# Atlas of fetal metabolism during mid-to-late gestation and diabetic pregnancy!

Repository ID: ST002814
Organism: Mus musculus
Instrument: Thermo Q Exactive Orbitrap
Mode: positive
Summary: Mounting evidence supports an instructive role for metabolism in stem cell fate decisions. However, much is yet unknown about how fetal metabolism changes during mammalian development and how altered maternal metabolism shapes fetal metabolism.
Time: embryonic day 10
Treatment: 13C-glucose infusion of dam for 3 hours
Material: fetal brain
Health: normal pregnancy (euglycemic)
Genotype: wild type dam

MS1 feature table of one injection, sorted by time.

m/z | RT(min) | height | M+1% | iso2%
262.1922 | 3.89 | 2.0e4 | - | -
253.2628 | 3.89 | 1.5e4 | - | -
166.0799 | 3.94 | 2.7e5 | - | -
180.0319 | 3.94 | 2.1e5 | - | -
385.1953 | 3.94 | 1.4e5 | 24 | -
166.1425 | 3.94 | 1.1e5 | - | -
212.0838 | 3.94 | 1.0e5 | - | -
212.0860 | 3.94 | 8.5e4 | - | -
166.1156 | 3.94 | 7.7e4 | - | -
141.0653 | 3.94 | 7.1e4 | - | -
152.0372 | 3.94 | 5.9e4 | - | -
259.0679 | 3.94 | 4.2e4 | - | -
227.1241 | 3.94 | 4.1e4 | - | -
165.1131 | 3.94 | 3.5e4 | - | -
120.0763 | 3.94 | 3.1e4 | - | -
253.0921 | 3.94 | 2.3e4 | - | -
448.1729 | 3.94 | 2.2e4 | - | -
208.0632 | 3.94 | 1.8e4 | - | -
290.1334 | 3.94 | 1.6e4 | - | -
183.0761 | 3.94 | 1.6e4 | - | -
114.0582 | 3.94 | 1.4e4 | - | -
226.0814 | 3.99 | 2.9e5 | 11 | -
331.1637 | 3.99 | 1.6e5 | - | -
167.0830 | 3.99 | 1.2e5 | - | -
149.0593 | 3.99 | 1.1e5 | - | -
188.0675 | 3.99 | 1.0e5 | - | -
118.0650 | 3.99 | 8.3e4 | - | -
212.0633 | 3.99 | 7.3e4 | - | -
190.0857 | 3.99 | 7.0e4 | - | -
131.0489 | 3.99 | 6.6e4 | - | -
148.1328 | 3.99 | 6.5e4 | - | -
447.3567 | 3.99 | 5.6e4 | 24 | -
212.0741 | 3.99 | 4.6e4 | - | -
336.1907 | 3.99 | 3.8e4 | - | -
144.0804 | 3.99 | 3.2e4 | - | -
199.1558 | 3.99 | 3.2e4 | - | -
77.0383 | 3.99 | 3.0e4 | - | -
114.0695 | 3.99 | 2.8e4 | - | -
355.0919 | 3.99 | 2.2e4 | - | -
352.1223 | 3.99 | 1.8e4 | - | -
298.1133 | 4.04 | 2.4e5 | 14 | -
526.2165 | 4.04 | 2.2e5 | 35 | -
166.0296 | 4.04 | 2.1e5 | 14 | -
166.1442 | 4.04 | 1.6e5 | - | -
404.2164 | 4.04 | 1.4e5 | 25 | -
166.0916 | 4.04 | 1.3e5 | - | -
210.0496 | 4.04 | 9.7e4 | - | -
166.1018 | 4.04 | 9.3e4 | - | -
212.1042 | 4.04 | 8.5e4 | - | -
413.1219 | 4.04 | 5.6e4 | - | -
181.0521 | 4.04 | 4.4e4 | - | -
207.1123 | 4.04 | 3.8e4 | - | -
212.1171 | 4.04 | 3.8e4 | - | -
107.0491 | 4.04 | 3.4e4 | - | -
114.0342 | 4.04 | 3.2e4 | - | -
548.2943 | 4.04 | 2.9e4 | - | -
143.1175 | 4.04 | 2.9e4 | - | -
244.0626 | 4.04 | 2.6e4 | - | -
120.0726 | 4.04 | 2.5e4 | - | -
472.1791 | 4.04 | 2.4e4 | - | -
158.0959 | 4.04 | 2.3e4 | - | -
91.0538 | 4.04 | 2.3e4 | - | -
248.0632 | 4.04 | 2.0e4 | - | -
210.1132 | 4.04 | 2.0e4 | - | -
212.1482 | 4.04 | 1.7e4 | - | -
178.0351 | 4.04 | 1.7e4 | - | -
388.1947 | 4.04 | 1.2e4 | - | -
166.0604 | 4.09 | 1.1e5 | - | -
227.1381 | 4.09 | 7.0e4 | - | -
166.0770 | 4.09 | 6.8e4 | - | -
149.0803 | 4.09 | 6.6e4 | - | -
239.1016 | 4.09 | 4.5e4 | - | -
120.0944 | 4.09 | 3.3e4 | - | -
198.1329 | 4.09 | 3.2e4 | - | -
167.0366 | 4.09 | 2.4e4 | - | -
329.0829 | 4.09 | 2.3e4 | - | -
131.0700 | 4.09 | 1.8e4 | - | -
320.0953 | 4.09 | 1.8e4 | - | -
415.2095 | 4.09 | 1.6e4 | - | -
450.1881 | 4.09 | 1.6e4 | - | -
361.1378 | 4.15 | 1.6e5 | 21 | -
446.2172 | 4.15 | 5.7e4 | - | -
270.1536 | 4.15 | 5.7e4 | - | -
200.1274 | 4.15 | 5.2e4 | - | -
573.1714 | 4.15 | 5.1e4 | - | -
302.1586 | 4.15 | 4.9e4 | - | -
101.0711 | 4.15 | 3.7e4 | - | -
255.1339 | 4.15 | 3.3e4 | - | -
166.0497 | 4.15 | 2.8e4 | - | -
324.1276 | 4.15 | 2.4e4 | - | -
594.2060 | 4.15 | 1.8e4 | - | -
81.0451 | 4.15 | 1.7e4 | - | -
119.0702 | 4.20 | 2.0e5 | - | -
252.1239 | 4.20 | 1.5e5 | - | -
298.1657 | 4.20 | 1.2e5 | - | -
158.0807 | 4.20 | 1.1e5 | - | -
174.0754 | 4.20 | 8.5e4 | - | -
159.0622 | 4.20 | 8.3e4 | - | -
164.0371 | 4.20 | 8.3e4 | - | -
258.0801 | 4.20 | 7.8e4 | - | -
168.0941 | 4.20 | 6.7e4 | - | -
101.0599 | 4.20 | 5.6e4 | - | -
328.1759 | 4.20 | 4.7e4 | - | -
251.1276 | 4.20 | 3.8e4 | - | -
205.0466 | 4.20 | 3.3e4 | - | -
303.1204 | 4.20 | 3.0e4 | - | -
400.1597 | 4.20 | 2.8e4 | - | -
201.1228 | 4.20 | 2.6e4 | - | -
280.1427 | 4.20 | 2.5e4 | - | -
212.0521 | 4.20 | 2.4e4 | - | -
384.2017 | 4.20 | 2.2e4 | - | -
365.0946 | 4.20 | 2.2e4 | - | -
311.1495 | 4.20 | 2.1e4 | - | -
330.0584 | 4.20 | 2.1e4 | - | -
421.1358 | 4.20 | 1.9e4 | - | -
133.0790 | 4.20 | 1.9e4 | - | -
150.0757 | 4.20 | 1.7e4 | - | -
216.0657 | 4.20 | 1.7e4 | - | -
200.2366 | 4.25 | 1.2e5 | 15 | -
281.1391 | 4.25 | 1.0e5 | - | -
254.1394 | 4.25 | 7.5e4 | - | -
302.1237 | 4.25 | 5.1e4 | - | -
185.0917 | 4.25 | 2.5e4 | - | -
356.1531 | 4.25 | 2.4e4 | - | -
297.1690 | 4.25 | 2.4e4 | - | -
178.0856 | 4.25 | 1.9e4 | - | -
74.0969 | 4.25 | 1.9e4 | - | -
122.0810 | 4.25 | 1.5e4 | - | -
253.1281 | 4.31 | 4.6e4 | - | -
601.3317 | 4.31 | 4.1e4 | - | -
384.0661 | 4.31 | 2.6e4 | - | -
137.0978 | 4.31 | 2.1e4 | - | -
368.2067 | 4.31 | 1.9e4 | - | -
367.1011 | 4.31 | 1.9e4 | - | -
217.1538 | 4.31 | 1.6e4 | - | -
480.1600 | 4.31 | 1.5e4 | - | -
186.0869 | 4.31 | 1.4e4 | - | -
492.2320 | 4.37 | 1.4e5 | 30 | -
268.1743 | 4.37 | 1.3e5 | - | -
118.0498 | 4.37 | 1.0e5 | - | -
129.1022 | 4.37 | 1.0e5 | - | -
231.1070 | 4.37 | 9.6e4 | - | -
412.2329 | 4.37 | 7.7e4 | - | -
159.0273 | 4.37 | 4.0e4 | - | -
366.1909 | 4.37 | 3.2e4 | - | -
367.1956 | 4.37 | 2.2e4 | - | -
141.1130 | 4.37 | 1.8e4 | - | -
144.1206 | 4.37 | 1.6e4 | - | -
132.0962 | 4.42 | 2.7e5 | - | -
132.0605 | 4.42 | 2.2e5 | - | -
217.0674 | 4.42 | 1.4e5 | - | -
222.1067 | 4.42 | 1.4e5 | - | -
148.0962 | 4.42 | 6.9e4 | - | -
206.1018 | 4.42 | 6.4e4 | - | -
132.1137 | 4.42 | 6.0e4 | - | -
176.0912 | 4.42 | 5.4e4 | - | -
247.0470 | 4.42 | 5.4e4 | - | -
212.1112 | 4.42 | 4.6e4 | - | -
372.1474 | 4.42 | 4.2e4 | - | -
195.0873 | 4.42 | 3.9e4 | - | -
176.0652 | 4.42 | 3.7e4 | - | -
380.1899 | 4.42 | 3.0e4 | - | -
209.0587 | 4.42 | 2.9e4 | - | -
409.0664 | 4.42 | 2.8e4 | - | -
263.1953 | 4.42 | 2.8e4 | - | -
350.1428 | 4.42 | 2.7e4 | - | -
184.0599 | 4.42 | 2.5e4 | - | -
196.0798 | 4.42 | 2.5e4 | - | -
352.1968 | 4.42 | 2.2e4 | - | -
163.0861 | 4.42 | 2.1e4 | - | -
389.2009 | 4.42 | 2.1e4 | - | -
267.1328 | 4.42 | 2.1e4 | - | -
212.1355 | 4.42 | 2.1e4 | - | -
326.1799 | 4.42 | 2.0e4 | - | -
371.1907 | 4.42 | 1.4e4 | - | -
192.0648 | 4.48 | 2.7e5 | 9 | -
268.1392 | 4.48 | 1.7e5 | - | -
420.1781 | 4.48 | 1.6e5 | 19 | 12
204.1990 | 4.48 | 1.0e5 | - | -
136.0752 | 4.48 | 9.1e4 | - | -
163.0788 | 4.48 | 6.7e4 | - | -
173.1279 | 4.48 | 5.9e4 | - | -
228.1222 | 4.48 | 5.8e4 | - | -
164.0823 | 4.48 | 4.9e4 | - | -
120.1017 | 4.48 | 4.9e4 | - | -
351.1941 | 4.48 | 4.2e4 | - | -
161.0916 | 4.48 | 3.4e4 | - | -
174.0544 | 4.48 | 3.1e4 | - | -
205.1179 | 4.48 | 2.8e4 | - | -
126.0659 | 4.48 | 2.6e4 | - | -
210.0785 | 4.48 | 2.6e4 | - | -
131.0531 | 4.48 | 2.3e4 | - | -
417.1748 | 4.48 | 2.3e4 | - | -
175.9981 | 4.48 | 2.3e4 | - | -
210.0874 | 4.48 | 2.1e4 | - | -
416.2584 | 4.48 | 1.9e4 | - | -
132.1056 | 4.53 | 2.4e5 | - | -
241.0784 | 4.53 | 2.2e5 | 20 | 13
76.0761 | 4.53 | 1.1e5 | - | -
342.3098 | 4.53 | 1.1e5 | - | -
132.0917 | 4.53 | 9.9e4 | - | -
132.0801 | 4.53 | 7.4e4 | - | -
413.3717 | 4.53 | 6.3e4 | 32 | -
256.0958 | 4.53 | 3.5e4 | - | -
416.2039 | 4.53 | 2.8e4 | - | -
427.1801 | 4.53 | 2.2e4 | - | -
197.9802 | 4.53 | 2.2e4 | - | -
251.0533 | 4.53 | 1.7e4 | - | -
299.1700 | 4.53 | 1.4e4 | - | -
204.1323 | 4.59 | 3.1e5 | - | -
204.1301 | 4.59 | 2.4e5 | - | -
133.0988 | 4.59 | 1.6e5 | - | -
205.1201 | 4.59 | 1.4e5 | - | -
132.1127 | 4.59 | 1.2e5 | - | -
126.0773 | 4.59 | 1.2e5 | - | -
204.1351 | 4.59 | 1.1e5 | - | -
85.0279 | 4.59 | 1.0e5 | - | -
198.0866 | 4.59 | 9.1e4 | - | -
514.3101 | 4.59 | 8.0e4 | - | -
190.0816 | 4.59 | 7.2e4 | - | -
206.1390 | 4.59 | 5.2e4 | - | -
208.1330 | 4.59 | 4.7e4 | - | -
307.0919 | 4.59 | 4.3e4 | - | -
322.1593 | 4.59 | 4.1e4 | - | -
366.2104 | 4.59 | 3.6e4 | - | -
353.2006 | 4.59 | 3.5e4 | - | -
319.0529 | 4.59 | 3.2e4 | - | -
152.0700 | 4.59 | 3.1e4 | - | -
285.1101 | 4.59 | 2.7e4 | - | -
86.0880 | 4.59 | 1.8e4 | - | -
370.2320 | 4.64 | 2.7e5 | 23 | -
134.1076 | 4.64 | 1.8e5 | - | -
350.1905 | 4.64 | 1.4e5 | - | -
132.1082 | 4.64 | 1.1e5 | - | -
233.1123 | 4.64 | 1.0e5 | - | -
102.0663 | 4.64 | 9.1e4 | - | -
132.0924 | 4.64 | 8.4e4 | - | -
122.0688 | 4.64 | 5.7e4 | - | -
102.0909 | 4.64 | 4.3e4 | - | -
413.1394 | 4.64 | 3.7e4 | - | -
117.1387 | 4.64 | 3.3e4 | - | -
100.1116 | 4.64 | 2.5e4 | - | -
274.1749 | 4.64 | 1.9e4 | - | -
86.1056 | 4.64 | 1.7e4 | - | -
444.2360 | 4.64 | 1.6e4 | - | -
223.1101 | 4.64 | 1.5e4 | - | -
204.1123 | 4.69 | 2.8e5 | - | -
132.0968 | 4.69 | 2.8e5 | - | -
204.1144 | 4.69 | 2.6e5 | - | -
130.0496 | 4.69 | 2.0e5 | - | -
132.0974 | 4.69 | 1.9e5 | - | -
187.1071 | 4.69 | 1.4e5 | - | -
145.0490 | 4.69 | 7.2e4 | - | -
204.1069 | 4.69 | 6.1e4 | - | -
244.0886 | 4.69 | 5.4e4 | - | -
121.0865 | 4.69 | 4.4e4 | - | -
257.0523 | 4.69 | 3.6e4 | - | -
240.1081 | 4.69 | 3.2e4 | - | -
277.1745 | 4.69 | 2.7e4 | - | -
253.0548 | 4.69 | 2.2e4 | - | -
186.1118 | 4.75 | 1.8e5 | - | -
205.1203 | 4.75 | 1.4e5 | - | -
85.0280 | 4.75 | 1.2e5 | - | -
320.1801 | 4.75 | 1.0e5 | 22 | -
211.0681 | 4.75 | 1.0e5 | - | -
217.1174 | 4.75 | 8.6e4 | - | -
209.0679 | 4.75 | 7.7e4 | - | -
204.0819 | 4.75 | 6.0e4 | - | -
491.2509 | 4.75 | 5.8e4 | - | -
190.0896 | 4.75 | 4.7e4 | - | -
204.1649 | 4.75 | 4.0e4 | - | -
414.1284 | 4.75 | 3.6e4 | - | -
747.2669 | 4.75 | 2.9e4 | - | -
85.0264 | 4.75 | 2.9e4 | - | -
106.0863 | 4.75 | 2.0e4 | - | -
204.0889 | 4.80 | 3.0e5 | - | -
118.0932 | 4.80 | 2.9e5 | - | -
204.1510 | 4.80 | 1.5e5 | - | -
204.1571 | 4.80 | 1.3e5 | - | -
117.9836 | 4.80 | 1.2e5 | - | -
164.0912 | 4.80 | 9.0e4 | - | -
155.0444 | 4.80 | 8.8e4 | - | -
392.1466 | 4.80 | 7.9e4 | - | -
172.0396 | 4.80 | 5.3e4 | - | -
338.1364 | 4.80 | 5.0e4 | - | -
248.1689 | 4.80 | 4.8e4 | - | -
202.1179 | 4.80 | 3.3e4 | - | -
394.1871 | 4.80 | 2.5e4 | - | -
150.0372 | 4.85 | 3.0e5 | - | -
192.1588 | 4.85 | 2.9e5 | - | -
118.0970 | 4.85 | 2.3e5 | - | -
150.0770 | 4.85 | 2.3e5 | - | -
445.1629 | 4.85 | 9.8e4 | - | -
204.0441 | 4.85 | 9.1e4 | - | -
321.2005 | 4.85 | 9.0e4 | - | -
186.1595 | 4.85 | 7.5e4 | - | -
201.1953 | 4.85 | 7.1e4 | - | -
136.0211 | 4.85 | 6.8e4 | - | -
248.1894 | 4.85 | 6.2e4 | - | -
112.0869 | 4.85 | 6.2e4 | - | -
119.0747 | 4.85 | 5.9e4 | - | -
204.1618 | 4.85 | 5.8e4 | - | -
193.1541 | 4.85 | 5.7e4 | - | -
368.1470 | 4.85 | 5.7e4 | - | -
259.1025 | 4.85 | 2.8e4 | - | -
193.0941 | 4.90 | 1.7e5 | - | -
227.0629 | 4.90 | 7.9e4 | - | -
102.0550 | 4.90 | 6.5e4 | - | -
363.1404 | 4.90 | 5.2e4 | - | -
676.2050 | 4.90 | 5.2e4 | - | -
127.0725 | 4.90 | 4.6e4 | - | -
194.0216 | 4.90 | 4.5e4 | - | -
441.1417 | 4.90 | 4.1e4 | - | -
257.0733 | 4.90 | 4.0e4 | - | -
204.0999 | 4.90 | 3.8e4 | - | -
366.1855 | 4.90 | 3.5e4 | - | -
146.1646 | 4.90 | 3.5e4 | - | -
172.0598 | 4.90 | 2.8e4 | - | -
159.0759 | 4.90 | 2.6e4 | - | -
91.2862 | 4.90 | 2.1e4 | - | -
203.1826 | 4.90 | 2.0e4 | - | -
150.0787 | 4.95 | 2.1e5 | - | -
150.0392 | 4.95 | 1.7e5 | - | -
243.0522 | 4.95 | 1.5e5 | - | -
150.0629 | 4.95 | 1.1e5 | - | -
176.1388 | 4.95 | 1.0e5 | - | -
388.1882 | 4.95 | 6.8e4 | - | -
248.1930 | 4.95 | 6.0e4 | - | -
288.1904 | 4.95 | 5.9e4 | - | -
248.1616 | 4.95 | 5.9e4 | - | -
154.9896 | 4.95 | 5.8e4 | - | -
249.1458 | 4.95 | 3.5e4 | - | -
186.1231 | 4.95 | 2.8e4 | - | -
127.0609 | 4.95 | 2.8e4 | - | -
118.0918 | 5.01 | 2.9e5 | - | -
118.0690 | 5.01 | 2.7e5 | - | -
132.0650 | 5.01 | 1.3e5 | - | -
150.1065 | 5.01 | 1.2e5 | - | -
119.0159 | 5.01 | 1.1e5 | - | -
132.1426 | 5.01 | 8.3e4 | - | -
150.0659 | 5.01 | 7.8e4 | - | -
269.0869 | 5.01 | 5.4e4 | - | -
336.1751 | 5.01 | 4.0e4 | - | -
205.0654 | 5.01 | 3.9e4 | - | -
420.1954 | 5.01 | 3.6e4 | - | -
404.2046 | 5.01 | 2.8e4 | - | -
74.0605 | 5.01 | 2.8e4 | - | -
165.1129 | 5.01 | 2.8e4 | - | -
310.1742 | 5.01 | 2.7e4 | - | -
308.1591 | 5.01 | 2.6e4 | - | -
227.1130 | 5.01 | 2.2e4 | - | -
74.0236 | 5.01 | 2.2e4 | - | -
759.5679 | 5.01 | 2.1e4 | - | -
118.0950 | 5.06 | 2.2e5 | - | -
409.1851 | 5.06 | 2.0e5 | 26 | -
118.0656 | 5.06 | 9.4e4 | - | -
176.1275 | 5.06 | 9.0e4 | - | -
117.9840 | 5.06 | 7.8e4 | - | -
154.0715 | 5.06 | 7.4e4 | - | -
382.1988 | 5.06 | 6.6e4 | - | -
456.1016 | 5.06 | 4.8e4 | - | -
375.2008 | 5.06 | 4.4e4 | - | -
406.1800 | 5.06 | 3.4e4 | - | -
110.0714 | 5.06 | 1.9e4 | - | -
146.0595 | 5.11 | 1.7e5 | - | -
201.0863 | 5.11 | 1.6e5 | - | -
114.0548 | 5.11 | 9.2e4 | - | -
144.0803 | 5.11 | 8.9e4 | - | -
136.0421 | 5.11 | 8.4e4 | - | -
159.0911 | 5.11 | 8.2e4 | - | -
106.0499 | 5.11 | 6.1e4 | - | -
362.1478 | 5.11 | 5.4e4 | - | -
170.0594 | 5.11 | 5.0e4 | - | -
257.1232 | 5.11 | 5.0e4 | - | -
141.0290 | 5.11 | 4.5e4 | - | -
354.1311 | 5.11 | 4.0e4 | - | -
405.1966 | 5.11 | 3.4e4 | - | -
443.2267 | 5.11 | 2.6e4 | - | -
328.2040 | 5.11 | 2.4e4 | - | -
130.0644 | 5.11 | 2.3e4 | - | -
213.1225 | 5.16 | 2.8e5 | 12 | -
205.0814 | 5.16 | 2.2e5 | 11 | -
184.0710 | 5.16 | 1.7e5 | - | -
118.0505 | 5.16 | 1.7e5 | - | -
245.0152 | 5.16 | 9.2e4 | - | -
111.0553 | 5.16 | 8.8e4 | - | -
423.1812 | 5.16 | 7.3e4 | - | -
251.1952 | 5.16 | 6.6e4 | - | -
327.0065 | 5.16 | 6.3e4 | - | -
147.0759 | 5.16 | 5.9e4 | - | -
118.1895 | 5.16 | 5.3e4 | - | -
261.0836 | 5.16 | 5.1e4 | - | -
276.1946 | 5.16 | 4.9e4 | - | -
483.1171 | 5.16 | 3.7e4 | - | -
206.0942 | 5.16 | 3.6e4 | - | -
134.0808 | 5.16 | 3.2e4 | - | -
208.0913 | 5.16 | 3.0e4 | - | -
212.0707 | 5.16 | 2.8e4 | - | -
98.0965 | 5.16 | 2.7e4 | - | -
467.0409 | 5.16 | 2.1e4 | - | -
